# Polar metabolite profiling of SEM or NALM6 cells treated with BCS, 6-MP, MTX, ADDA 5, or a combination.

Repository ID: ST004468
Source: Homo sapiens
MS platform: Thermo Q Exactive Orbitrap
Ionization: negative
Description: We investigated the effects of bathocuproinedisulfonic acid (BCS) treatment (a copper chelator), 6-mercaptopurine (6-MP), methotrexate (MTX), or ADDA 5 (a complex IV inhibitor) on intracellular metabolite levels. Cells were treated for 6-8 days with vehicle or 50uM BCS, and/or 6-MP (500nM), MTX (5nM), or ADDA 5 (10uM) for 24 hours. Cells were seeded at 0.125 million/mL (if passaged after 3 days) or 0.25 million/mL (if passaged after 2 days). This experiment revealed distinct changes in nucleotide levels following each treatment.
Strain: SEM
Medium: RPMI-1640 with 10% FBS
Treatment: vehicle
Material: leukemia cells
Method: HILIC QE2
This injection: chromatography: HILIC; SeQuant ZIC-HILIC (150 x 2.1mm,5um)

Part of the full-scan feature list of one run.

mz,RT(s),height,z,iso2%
352.981,273,1.3e6,-,-
395.165,275,1.1e6,-,-
395.995,275,1.8e6,-,-
257.933,275,1.6e6,-,-
217.974,275,1.1e6,-,-
153.948,275,1.1e6,-,-
289.983,275,8.8e5,-,-
257.939,276,1.9e6,-,-
198.015,276,1.8e6,-,-
189.980,276,1.8e6,-,-
138.944,276,1.5e6,-,-
146.008,276,1.3e6,-,-
178.988,276,1.2e6,-,-
394.886,276,1.1e6,-,-
175.977,276,9.3e5,-,-
275.012,277,1.1e6,-,-
261.223,277,8.4e5,-,-
168.047,278,2.2e6,-,-
197.007,279,1.7e6,-,-
257.951,281,1.6e6,-,-
155.977,281,1.4e6,-,-
230.010,281,1.3e6,-,-
205.992,281,1.1e6,-,-
258.012,283,1.3e6,-,-
257.934,285,1.7e6,-,-
215.988,286,2.0e6,-,-
146.008,286,1.5e6,-,-
138.970,286,1.4e6,-,-
394.923,288,1.7e6,-,-
227.011,288,8.8e5,-,-
257.951,288,2.1e6,-,-
259.096,288,1.6e6,-,-
201.997,288,1.6e6,-,-
156.960,288,1.4e6,-,-
245.972,289,1.5e6,-,-
229.999,289,1.8e6,-,-
182.010,289,1.1e6,-,-
260.090,289,7.7e5,-,-
164.019,291,2.1e6,-,-
242.005,291,1.7e6,-,-
218.991,291,1.5e6,-,-
286.971,291,9.2e5,-,-
258.189,292,4.6e5,-,-
233.977,292,2.1e6,-,-
176.018,292,1.8e6,-,-
140.992,292,1.8e6,-,-
259.966,292,1.5e6,-,-
147.016,294,1.6e6,-,-
230.010,294,1.5e6,-,-
258.874,294,1.2e6,-,-
192.979,294,1.0e6,-,-
257.947,295,1.4e6,-,-
273.984,296,7.8e5,-,-
275.012,297,1.4e6,-,-
230.995,298,1.5e6,-,-
263.972,298,1.0e6,-,-
310.985,300,7.6e5,-,-
257.943,301,9.6e5,-,-
108.004,301,2.1e6,-,-
228.009,301,1.9e6,-,-
258.016,301,1.8e6,-,-
151.995,301,1.7e6,-,-
182.010,301,1.5e6,-,-
138.944,302,1.8e6,-,-
173.027,302,1.1e6,-,-
261.990,304,1.9e6,-,-
394.885,304,1.8e6,-,-
352.981,304,1.6e6,-,-
198.015,304,1.6e6,-,-
309.993,304,1.5e6,-,-
259.964,304,1.4e6,-,-
227.011,304,1.2e6,-,-
140.992,305,1.2e6,-,-
306.842,306,2.0e6,-,-
229.999,306,1.6e6,-,-
307.009,307,2.2e6,-,-
176.019,307,1.9e6,-,-
139.995,307,1.6e6,-,-
258.873,307,1.4e6,-,-
259.872,307,1.3e6,-,-
189.980,308,2.1e6,-,-
394.916,308,2.1e6,-,-
259.963,308,2.0e6,-,-
305.978,310,2.1e6,-,-
247.977,310,1.9e6,-,-
164.019,311,2.2e6,-,-
263.972,313,1.2e6,-,-
229.999,314,2.1e6,-,-
233.977,317,2.2e6,-,-
228.009,317,2.1e6,-,-
307.127,317,1.7e6,-,-
198.015,317,1.6e6,-,-
353.975,317,1.5e6,-,-
176.019,317,1.5e6,-,-
139.031,317,1.4e6,-,-
217.983,317,1.3e6,-,-
257.939,317,1.1e6,-,-
257.951,318,1.5e6,-,-
261.990,318,1.7e6,-,-
275.013,318,1.3e6,-,-
258.016,318,1.3e6,-,-
395.995,320,2.0e6,-,-
155.977,320,2.0e6,-,-
230.996,321,2.0e6,-,-
310.977,321,1.9e6,-,-
258.012,321,1.6e6,-,-
258.875,321,1.4e6,-,-
259.874,321,1.3e6,-,-
78.906,321,1.2e6,-,-
231.996,321,1.2e6,-,-
288.974,321,1.1e6,-,-
286.971,321,1.1e6,-,-
260.091,321,9.7e5,-,-
274.000,323,1.7e6,-,-
138.944,323,1.5e6,-,-
258.023,323,1.2e6,-,-
259.867,323,1.0e6,-,-
153.989,326,2.3e6,-,-
147.031,326,1.7e6,-,-
307.129,327,2.2e6,-,-
108.005,327,2.2e6,-,-
141.986,328,1.5e6,-,-
305.978,330,2.0e6,-,-
289.983,330,1.1e6,-,-
260.090,330,1.0e6,-,-
198.015,331,2.2e6,-,-
395.015,331,1.7e6,-,-
352.981,333,1.7e6,-,-
78.906,334,2.1e6,-,-
164.019,334,2.1e6,-,-
233.978,334,2.0e6,-,-
148.995,334,1.7e6,-,-
242.005,334,1.7e6,-,-
76.748,334,1.7e6,-,-
154.048,334,1.0e6,-,-
288.974,334,8.8e5,-,-
229.894,334,8.8e5,-,-
243.990,335,2.1e6,-,-
335.016,336,1.8e6,-,-
138.944,336,1.8e6,-,-
176.019,336,1.8e6,-,-
178.988,336,1.8e6,-,-
155.990,336,1.2e6,-,-
152.986,337,2.2e6,-,-
262.982,337,2.0e6,-,-
259.966,338,1.1e6,-,-
255.237,338,4.9e5,-,-
197.007,339,1.4e6,-,-
82.996,339,1.4e6,-,-
259.872,339,1.3e6,-,-
396.175,339,1.1e6,-,-
395.941,340,2.3e6,-,-
306.962,340,2.2e6,-,-
230.996,340,1.8e6,-,-
152.985,340,2.0e6,-,-
306.844,340,1.8e6,-,-
258.024,340,1.6e6,-,-
258.030,340,1.5e6,-,-
260.003,340,1.2e6,-,-
244.008,342,1.5e6,-,-
260.093,342,1.4e6,-,-
246.969,342,1.3e6,-,-
302.015,343,1.1e6,-,-
257.933,344,1.6e6,-,-
259.963,344,1.5e6,-,-
261.990,344,1.5e6,-,-
396.173,346,7.3e5,-,-
257.939,346,1.2e6,-,-
625.951,347,1.9e6,-,-
259.963,347,1.6e6,-,-
230.996,347,1.4e6,-,-
426.938,347,1.3e6,-,-
309.993,347,1.3e6,-,-
263.972,347,1.0e6,-,-
259.966,348,1.4e6,-,-
227.012,348,9.5e5,-,-
258.998,349,2.2e6,-,-
262.983,349,1.9e6,-,-
147.016,349,1.7e6,-,-
78.906,349,1.4e6,-,-
310.986,349,1.3e6,-,-
413.085,349,1.2e6,-,-
122.026,349,1.1e6,-,-
205.983,349,9.0e5,-,-
213.982,352,2.2e6,-,-
475.002,352,1.2e6,-,-
257.955,352,1.1e6,-,-
261.974,352,8.1e5,-,-
321.985,353,1.6e6,-,-
436.045,353,8.0e5,-,-
259.966,354,6.0e5,-,-
321.001,355,4.5e5,-,-
369.002,355,2.8e5,-,-
336.020,356,7.8e5,-,-
337.013,356,5.5e5,-,-
228.009,356,5.1e5,-,-
242.005,356,2.5e5,-,-
183.000,356,1.5e6,-,-
81.046,356,6.0e5,-,-
258.020,356,2.5e5,-,-
366.987,357,5.1e5,-,-
106.997,357,2.2e6,-,-
94.981,357,1.4e6,-,-
289.029,357,3.7e5,-,-
333.042,359,3.1e5,-,-
394.753,359,2.2e6,-,-
594.979,359,2.2e6,-,-
257.869,359,1.8e6,-,-
391.033,359,1.8e6,-,-
379.978,359,1.7e6,-,-
277.996,359,1.6e6,-,-
217.021,359,1.4e6,-,-
245.039,359,1.4e6,-,-
321.985,359,1.4e6,-,-
112.988,359,1.2e6,-,-
165.998,359,1.1e6,-,-
255.233,359,7.4e5,-,-
246.023,359,7.3e5,-,-
306.840,359,6.4e5,-,-
378.970,359,6.1e5,-,-
125.004,359,5.9e5,-,-
244.007,359,5.9e5,-,-
593.982,359,5.8e5,-,-
85.004,359,5.1e5,-,-
283.264,359,5.0e5,-,-
107.037,359,4.9e5,-,-
156.997,359,4.5e5,-,-
150.003,359,4.0e5,-,-
352.015,359,3.6e5,-,-
492.933,359,3.5e5,-,-
260.094,359,3.0e5,-,-
309.993,359,2.9e5,-,-
625.951,360,1.8e6,1,-
395.995,360,1.1e6,-,-
246.006,360,5.5e5,-,-
277.990,360,2.2e6,-,-
395.173,360,2.1e6,-,-
277.944,360,1.7e6,-,-
225.998,360,1.6e6,-,-
641.945,360,1.5e6,-,-
232.993,360,1.3e6,-,-
234.985,360,1.1e6,-,-
126.987,360,9.4e5,-,-
207.983,360,9.0e5,-,-
416.947,360,8.1e5,-,-
176.985,360,7.4e5,-,-
168.047,360,7.4e5,-,-
184.024,360,6.8e5,-,-
124.053,360,6.8e5,-,-
147.016,360,6.5e5,-,-
205.975,360,6.3e5,-,-
257.955,360,6.2e5,-,-
137.037,360,6.0e5,-,-
161.037,360,6.0e5,-,-
122.026,360,5.3e5,-,-
138.970,360,5.1e5,-,-
189.980,360,4.9e5,-,-
139.031,360,4.8e5,-,-
258.023,360,4.8e5,-,-
140.991,360,4.4e5,-,-
291.974,360,4.3e5,-,-
410.960,360,4.2e5,-,-
259.998,360,4.2e5,-,-
306.846,360,3.8e5,-,-
273.969,360,3.6e5,-,-
372.958,360,3.4e5,-,-
152.037,362,5.2e5,-,-
199.991,362,5.0e5,-,-
198.987,362,3.6e5,-,-
395.023,363,3.4e5,-,-
272.002,363,2.1e6,1,-
352.971,363,1.8e6,-,-
118.043,363,7.4e5,-,-
116.027,363,6.5e5,-,-
136.053,363,6.1e5,-,-
159.069,363,5.5e5,-,-
95.025,363,4.1e5,-,-
381.990,363,4.0e5,-,-
147.069,363,3.8e5,-,-
230.996,363,2.8e5,-,-
151.053,363,2.5e5,-,-
293.176,363,1.6e5,-,-
89.024,365,1.6e6,-,-
132.058,365,1.5e6,-,-
107.037,365,1.0e6,-,-
123.058,365,5.6e5,-,-
82.041,365,5.2e5,-,-
134.037,365,5.1e5,-,-
133.053,365,5.0e5,-,-
163.064,365,5.0e5,-,-
123.010,365,4.5e5,-,-
122.037,365,4.3e5,-,-
157.125,365,3.9e5,-,-
74.025,365,3.2e5,-,-
154.998,365,3.1e5,-,-
413.084,365,2.3e5,-,-
382.982,365,1.9e5,-,-
363.038,365,1.3e5,-,-
233.031,366,2.2e6,-,-
91.030,366,1.4e6,-,-
120.058,366,1.3e6,-,-
148.053,366,6.9e5,-,-
121.053,366,6.2e5,-,-
226.997,366,5.4e5,-,-
258.088,366,4.7e5,-,-
161.037,366,3.8e5,-,-
175.064,366,3.7e5,-,-
121.042,366,3.4e5,-,-
105.047,366,3.2e5,-,-
259.970,366,3.2e5,-,-
82.030,366,3.1e5,-,-
319.003,366,2.5e5,-,-
261.974,366,2.4e5,-,-
236.998,366,2.0e5,-,-
130.042,368,1.5e6,-,-
131.038,368,9.9e5,-,-
171.069,368,7.8e5,-,-
92.025,368,5.5e5,-,-
394.762,368,5.0e5,-,-
150.069,368,4.3e5,-,-
110.037,368,2.8e5,-,-
108.058,368,2.6e5,-,-
133.042,368,2.5e5,-,-
79.030,368,1.8e5,-,-
277.996,369,1.9e6,-,-
395.176,369,9.4e5,-,-
426.938,369,9.3e5,-,-
410.960,369,7.7e5,-,-
306.967,369,5.9e5,-,-
366.987,369,4.6e5,-,-
395.940,369,4.4e5,-,-
641.945,369,3.7e5,-,-
395.015,369,2.7e5,-,-
307.009,369,2.1e5,-,-
426.955,369,1.6e5,-,-
106.997,369,2.0e6,-,-
197.978,369,2.7e5,-,-
192.031,369,1.7e5,-,-
214.010,369,1.4e5,-,-
156.997,369,1.4e5,-,-
71.014,370,1.4e6,-,-
94.030,370,2.7e5,-,-
118.016,370,1.5e5,-,-
226.997,372,1.3e6,-,-
383.047,372,6.1e5,-,-
234.034,372,3.0e5,-,-
247.977,372,1.6e5,-,-
147.016,372,1.5e5,-,-
475.002,372,1.4e5,-,-
187.023,373,1.8e5,-,-
203.083,373,1.6e5,-,-
171.140,373,1.5e5,-,-
129.094,373,1.5e5,-,-
115.041,373,1.3e5,-,-
391.033,375,2.2e6,-,-
409.043,375,1.1e6,-,-
390.038,375,5.6e5,-,-
258.978,375,5.3e5,-,-
277.990,375,2.9e5,-,-
275.996,375,1.7e5,-,-
322.980,375,1.4e5,-,-
425.004,375,1.4e5,-,-
242.177,376,1.3e5,-,-
102.020,378,2.0e6,-,-
87.009,378,1.9e6,-,-
208.987,378,9.5e5,-,-
383.047,378,9.3e5,-,-
154.016,378,7.3e5,-,-
154.059,378,5.2e5,-,-
364.052,378,4.2e5,-,-
210.984,378,3.8e5,-,-
73.029,378,2.6e5,-,-
126.021,378,2.6e5,-,-
215.996,378,2.0e5,-,-
157.014,378,2.0e5,-,-
170.011,378,1.9e5,-,-
228.001,378,1.7e5,-,-
219.016,378,1.7e5,-,-
246.043,378,1.6e5,-,-
95.014,378,1.4e5,-,-
138.069,378,1.3e5,-,-
199.171,378,1.3e5,-,-
380.986,379,2.0e6,-,-
390.037,379,1.9e6,-,-
555.021,379,1.7e6,-,-
347.026,379,1.5e6,1,-
135.031,379,1.4e6,-,-
246.024,379,1.2e6,-,-
175.026,379,1.2e6,-,-
379.979,379,1.2e6,-,-
426.938,379,1.1e6,-,-
165.042,379,1.1e6,-,-
395.171,379,1.0e6,1,-
87.885,379,9.7e5,-,-
139.999,379,9.5e5,-,-
212.076,379,8.8e5,-,-
245.972,379,8.7e5,-,-
812.923,379,8.2e5,-,-
394.753,379,7.8e5,-,-
154.964,379,7.4e5,-,-
